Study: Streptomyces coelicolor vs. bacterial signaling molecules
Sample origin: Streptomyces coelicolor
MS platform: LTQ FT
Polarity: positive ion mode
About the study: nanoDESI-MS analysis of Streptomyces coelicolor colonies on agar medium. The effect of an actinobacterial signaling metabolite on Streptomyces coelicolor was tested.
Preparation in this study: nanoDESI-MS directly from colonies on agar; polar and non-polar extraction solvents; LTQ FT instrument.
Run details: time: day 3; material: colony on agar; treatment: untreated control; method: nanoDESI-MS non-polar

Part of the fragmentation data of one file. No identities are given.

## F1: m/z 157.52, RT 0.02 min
73.89,88
74.88,138
96.79,63
111.83,756
112.85,1000
113.82,62

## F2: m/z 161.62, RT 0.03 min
59.92,1000
83.97,177
101.97,307
102.92,729
114.90,116
117.14,48
132.88,281
135.01,159
142.90,142
143.98,385
151.59,68

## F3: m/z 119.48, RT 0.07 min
57.80,471
58.85,1000
59.81,290

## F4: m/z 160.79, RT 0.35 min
59.92,230
74.03,89
100.95,249
113.87,936
114.85,211
115.95,191
117.92,75
132.02,1000
133.05,86
142.08,135
142.96,108
151.49,115
152.56,82

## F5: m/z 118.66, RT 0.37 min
57.80,1000
58.86,792
59.88,49
71.85,597
100.11,42
100.83,57

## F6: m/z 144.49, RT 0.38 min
96.97,230
98.00,1000
100.95,63
101.93,209
125.96,46
127.98,323

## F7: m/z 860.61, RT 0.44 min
663.06,82
679.14,74
715.41,68
719.68,87
726.04,64
742.50,1000
743.64,177
760.41,90
813.51,69
831.45,43
840.36,156
841.69,67
842.46,115

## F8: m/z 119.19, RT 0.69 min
57.76,574
58.82,1000
71.93,275
72.96,76

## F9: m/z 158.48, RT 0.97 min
73.93,124
74.95,41
98.79,51
111.93,151
112.94,421
113.99,1000

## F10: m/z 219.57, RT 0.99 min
101.92,349
117.96,654
118.89,1000
149.03,47
160.02,52
162.02,62
176.13,41
177.09,132
200.10,125
201.07,354
202.03,123

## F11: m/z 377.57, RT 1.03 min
221.10,70
221.99,520
223.07,189
230.25,81
235.04,378
236.04,1000
237.08,493
238.09,180
239.22,73
249.26,103
250.03,226
251.10,95
279.08,139
293.20,77
296.14,184
321.12,130
345.31,125
349.24,78
350.22,263
360.28,83
361.23,344
362.36,136

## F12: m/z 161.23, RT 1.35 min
59.96,680
73.97,108
83.96,304
100.93,665
102.01,149
102.88,246
111.96,48
114.00,849
114.95,242
115.98,411
118.04,187
130.05,188
132.00,1000
132.99,299
135.01,46
142.08,122
143.03,468
144.10,197
151.37,297

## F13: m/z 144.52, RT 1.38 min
83.92,50
96.91,153
97.93,1000
100.91,105
101.91,234
125.99,55
127.88,248

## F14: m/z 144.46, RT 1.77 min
97.03,168
97.91,1000
101.01,92
102.00,215
126.01,54
127.93,432

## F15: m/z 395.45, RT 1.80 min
120.08,68
120.60,91
161.54,221
175.44,169
219.66,108
222.57,124
232.64,188
238.10,424
238.68,958
239.49,938
240.40,151
252.47,1000
253.36,493
294.36,52
308.44,107
336.47,127
362.51,351
363.51,119
377.64,284
379.10,967
379.75,654
380.34,772

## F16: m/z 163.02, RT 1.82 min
59.84,1000
84.98,61
102.01,267
102.88,770
135.03,61
143.99,348
144.99,44
146.08,55

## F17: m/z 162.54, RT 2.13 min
59.85,1000
84.91,40
101.91,293
102.85,727
135.04,231
143.96,276
145.05,177

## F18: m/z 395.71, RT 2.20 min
120.26,92
161.61,200
175.89,111
219.80,100
222.61,114
232.87,173
238.24,496
238.93,1000
239.71,705
240.60,145
252.27,397
252.79,647
253.55,557
308.53,113
336.58,135
362.57,395
363.62,120
377.71,301
379.11,854
379.80,671
380.39,581
395.39,785

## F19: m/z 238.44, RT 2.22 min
91.84,546
92.99,81
118.87,121
144.90,127
146.04,67
146.91,86
161.11,83
170.94,313
171.95,55
192.99,136
193.98,67
194.95,172
195.97,137
197.96,51
210.05,849
211.02,1000
211.97,56
219.97,196
220.99,231
222.00,604
223.05,218
224.03,424

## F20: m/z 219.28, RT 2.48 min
101.94,334
118.00,404
118.92,1000
200.16,85
201.00,357
202.02,156

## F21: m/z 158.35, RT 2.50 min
73.89,141
74.89,78
98.79,59
111.91,248
112.87,597
113.90,1000
114.87,55
131.82,46

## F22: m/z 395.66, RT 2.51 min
161.21,117
162.03,160
176.10,108
219.89,103
222.94,109
232.57,125
233.34,126
238.01,227
238.71,953
239.32,743
240.08,621
241.35,110
252.33,387
252.97,859
253.92,456
308.99,132
336.91,171
363.00,499
377.90,438
379.20,1000
379.89,819
395.70,792

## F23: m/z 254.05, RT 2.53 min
135.13,64
144.08,42
222.23,47
225.34,138
238.01,1000
239.20,111

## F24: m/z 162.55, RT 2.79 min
59.83,1000
84.99,59
101.89,230
102.98,914
115.91,55
135.01,70
143.90,353
144.95,109

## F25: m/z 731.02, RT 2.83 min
319.21,1000
320.20,161
401.20,572
402.25,127
411.24,829
412.25,204
519.38,762
520.34,204
529.42,706
530.41,186
531.45,45
611.34,977
612.23,340
613.38,53
711.53,82

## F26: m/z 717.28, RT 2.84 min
319.21,927
320.20,136
397.23,662
398.18,211
401.20,500
402.28,111
515.37,707
516.38,176
597.29,1000
598.31,258
599.36,42

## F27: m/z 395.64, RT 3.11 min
119.90,47
160.98,71
174.98,57
232.08,61
238.06,333
239.04,234
240.03,56
252.09,231
253.10,135
362.23,91
377.30,84
378.30,48
379.24,1000
380.22,284
381.25,42

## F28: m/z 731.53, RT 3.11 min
319.22,709
320.23,377
401.23,339
402.20,314
411.30,431
412.26,531
413.37,79
519.36,258
520.35,434
529.44,186
530.44,546
531.56,89
611.37,177
612.33,1000
613.43,149
712.47,106
713.55,45

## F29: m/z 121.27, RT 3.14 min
57.91,127
58.90,187
73.92,258
74.99,84
92.94,137
101.91,1000
102.96,232
109.40,50

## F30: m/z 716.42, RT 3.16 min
319.19,1000
320.23,172
397.27,887
398.27,278
401.17,601
402.13,117
515.45,719
516.42,214
517.46,45
597.32,826
598.32,271
599.33,48

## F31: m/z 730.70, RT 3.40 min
283.23,43
319.26,1000
320.27,137
401.23,598
402.30,126
411.28,908
412.28,182
519.31,777
520.33,175
529.39,659
530.43,175
531.50,41
611.33,962
612.31,259
613.47,51
711.42,100
712.43,50

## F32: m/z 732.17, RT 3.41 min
319.24,579
320.27,403
401.22,290
402.27,332
411.24,276
412.30,498
413.35,90
519.36,213
520.31,346
529.42,191
530.43,558
531.48,134
611.40,184
612.34,1000
613.34,199
712.55,75
713.62,45

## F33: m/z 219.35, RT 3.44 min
116.90,571
117.88,146
119.06,415
133.00,312
159.07,55
160.02,64
160.86,163
162.20,126
171.15,53
172.26,47
175.06,105
176.03,1000
177.19,72
178.11,43
200.12,105
200.98,87
202.02,80

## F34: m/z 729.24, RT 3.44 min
283.11,41
303.22,156
304.26,45
319.21,967
320.36,68
329.22,47
385.25,171
386.28,45
401.25,553
402.25,54
409.15,91
410.15,52
411.23,1000
519.34,820
527.47,128
528.45,81
529.39,527
530.47,59
609.47,170
610.45,118
611.40,682
711.47,97

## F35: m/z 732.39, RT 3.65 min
319.25,755
320.34,492
321.25,99
395.30,82
401.34,439
402.20,268
403.32,142
411.27,309
412.27,482
413.38,463
519.42,165
520.44,167
521.41,205
529.40,163
530.43,525
531.45,651
611.45,134
612.33,695
613.33,1000
614.34,65
713.46,253
714.56,61

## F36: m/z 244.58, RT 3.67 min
83.97,42
119.93,411
131.99,45
146.99,91
155.00,45
156.00,337
175.17,50
181.05,832
184.17,89
185.07,321
186.11,139
199.07,42
200.03,69
202.06,50
203.02,47
209.13,46
214.16,71
217.06,948
226.08,615
227.06,1000
228.03,320
230.02,50

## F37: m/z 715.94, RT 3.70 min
319.16,970
320.16,150
397.29,1000
398.29,182
401.19,629
402.17,88
515.33,716
516.41,223
597.31,990
598.31,188

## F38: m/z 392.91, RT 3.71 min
160.98,60
175.05,99
232.09,46
237.98,344
239.03,182
252.03,203
253.09,115
295.13,89
362.29,72
377.15,206
378.31,67
379.26,1000

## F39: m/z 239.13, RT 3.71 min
91.85,611
118.03,52
118.90,128
144.97,78
145.91,91
146.98,77
161.02,109
171.02,201
192.99,117
195.14,205
196.05,51
198.01,63
209.06,65
210.05,1000
211.02,867
211.96,76
220.08,176
221.04,165
222.07,570
222.95,393
224.00,400
225.05,130

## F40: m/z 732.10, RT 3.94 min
284.24,59
319.21,832
320.17,535
395.39,60
401.25,334
402.24,344
403.30,79
411.22,378
412.24,539
413.30,192
519.38,264
520.40,450
521.46,74
529.44,236
530.45,742
531.44,109
611.40,186
612.34,1000
613.30,327
614.36,77
712.41,78
713.36,118

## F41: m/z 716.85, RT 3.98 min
319.52,1000
320.37,125
397.52,932
398.38,154
401.33,671
402.29,99
515.50,655
516.43,133
597.43,941
598.35,164

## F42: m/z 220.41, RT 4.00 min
101.97,51
116.85,563
118.98,210
132.95,370
159.01,41
161.00,113
175.99,1000
177.09,67
201.06,85
202.06,106
203.03,44

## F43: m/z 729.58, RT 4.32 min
283.21,44
303.21,86
304.30,44
319.18,1000
320.30,47
385.35,79
386.29,83
401.21,677
410.30,70
411.23,935
519.37,299
528.44,110
529.37,721
610.43,215
611.35,834
710.46,44
711.50,62

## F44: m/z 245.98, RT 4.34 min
100.02,63
119.92,404
121.00,70
129.04,212
147.00,61
155.85,317
158.03,78
163.03,112
181.01,918
182.09,126
185.06,151
186.11,128
186.96,100
200.11,102
202.13,138
217.02,1000
218.10,126
219.15,122
227.06,368
228.09,712
229.03,253
229.99,61

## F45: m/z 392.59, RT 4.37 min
160.94,111
174.97,271
230.19,180
238.05,219
239.10,178
252.07,390
253.05,237
280.11,79
281.14,116
292.18,81
293.17,73
294.17,82
295.15,452
296.16,86
306.13,104
320.22,99
334.13,86
360.26,160
375.24,145
376.27,73
377.19,1000
378.23,261

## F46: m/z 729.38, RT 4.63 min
303.15,59
319.16,932
320.24,70
385.26,62
386.17,45
401.21,737
402.22,61
410.36,72
411.26,1000
412.25,94
519.32,532
529.44,633
530.44,115
610.40,152
611.32,728
612.44,104
711.50,89

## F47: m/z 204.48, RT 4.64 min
70.01,91
87.93,85
100.01,140
112.88,236
113.96,90
115.97,61
124.95,76
125.99,168
140.01,287
141.06,67
142.96,551
144.05,147
145.05,75
158.03,222
160.18,70
161.06,80
175.06,104
177.16,74
184.99,1000
185.95,600
186.98,196
188.07,517

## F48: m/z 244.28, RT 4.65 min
120.03,162
120.94,59
129.05,127
155.87,116
181.04,247
184.10,41
184.99,132
198.19,54
199.03,44
200.12,47
209.10,60
214.19,56
215.13,46
216.99,343
225.07,372
226.06,1000
227.03,428
228.07,120

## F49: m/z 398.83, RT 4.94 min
207.02,133
250.13,130
283.16,49
285.14,69
298.22,60
354.20,103
355.11,60
370.37,51
380.20,1000
381.16,290
381.95,315
383.23,208
384.39,42

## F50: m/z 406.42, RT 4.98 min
225.00,315
225.95,1000
230.11,150
238.12,170
240.09,120
252.12,372
253.20,165
266.20,122
288.24,246
292.08,153
308.21,122
309.12,222
348.24,154
362.19,248
374.33,248
376.42,159
378.38,126
387.26,356
388.14,623
389.33,296
391.29,667
392.26,244

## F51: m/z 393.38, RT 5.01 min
120.11,50
161.23,99
175.20,103
232.31,65
238.18,449
239.15,235
252.21,427
253.17,151
295.22,90
308.28,45
336.31,41
362.36,122
377.33,271
378.37,93
379.32,1000

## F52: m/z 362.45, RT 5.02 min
145.02,52
181.08,46
208.03,46
221.04,1000
222.08,445
223.03,219
235.10,79
236.11,180
249.16,49
263.09,92
264.17,42
345.30,90

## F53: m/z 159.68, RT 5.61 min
74.89,106
98.91,66
100.88,58
112.91,434
113.92,336
114.85,1000
116.98,50
131.87,72
132.89,43

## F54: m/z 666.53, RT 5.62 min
423.26,113
465.28,165
476.33,121
477.27,98
480.24,138
493.23,206
505.24,99
520.28,166
523.23,1000
524.25,224
525.28,102
538.20,196
549.35,94
550.31,198
567.42,202
590.31,272
605.31,821
606.34,249
619.29,473
620.27,142
647.21,779
648.24,232

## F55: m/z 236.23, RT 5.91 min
109.93,167
117.96,1000
118.93,66
131.94,66
137.90,43
148.86,121
162.01,182
165.98,350
190.00,65
191.94,62
207.03,215
217.06,73

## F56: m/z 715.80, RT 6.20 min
319.19,1000
320.19,124
397.23,915
398.26,197
401.21,696
402.15,97
515.33,652
516.34,149
519.33,50
596.32,52
597.30,856
598.30,172

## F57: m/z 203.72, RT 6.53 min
84.96,60
88.07,43
99.90,138
112.88,209
115.93,73
125.90,77
129.00,49
140.08,175
142.91,601
158.04,68
160.80,75
173.10,60
174.98,69
183.57,73
185.07,1000
186.03,285

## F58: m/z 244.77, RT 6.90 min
112.00,99
119.87,130
128.90,90
146.92,177
155.98,93
181.10,385
184.08,51
185.07,222
200.03,89
209.12,53
214.04,56
217.02,275
226.06,358
227.05,1000
228.15,175

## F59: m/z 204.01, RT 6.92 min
87.94,48
99.95,85
112.82,299
114.11,69
125.01,61
125.98,40
139.82,61
143.06,576
158.05,69
166.89,44
175.07,80
184.91,1000
185.96,219

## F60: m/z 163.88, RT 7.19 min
59.98,205
61.00,108
62.82,186
81.04,54
103.01,206
103.93,166
104.98,738
107.01,398
117.96,50
119.02,179
119.80,854
120.93,407
121.99,102
131.08,108
132.96,107
135.01,205
136.06,210
145.00,745
146.00,1000
147.00,83
151.41,53
153.50,113
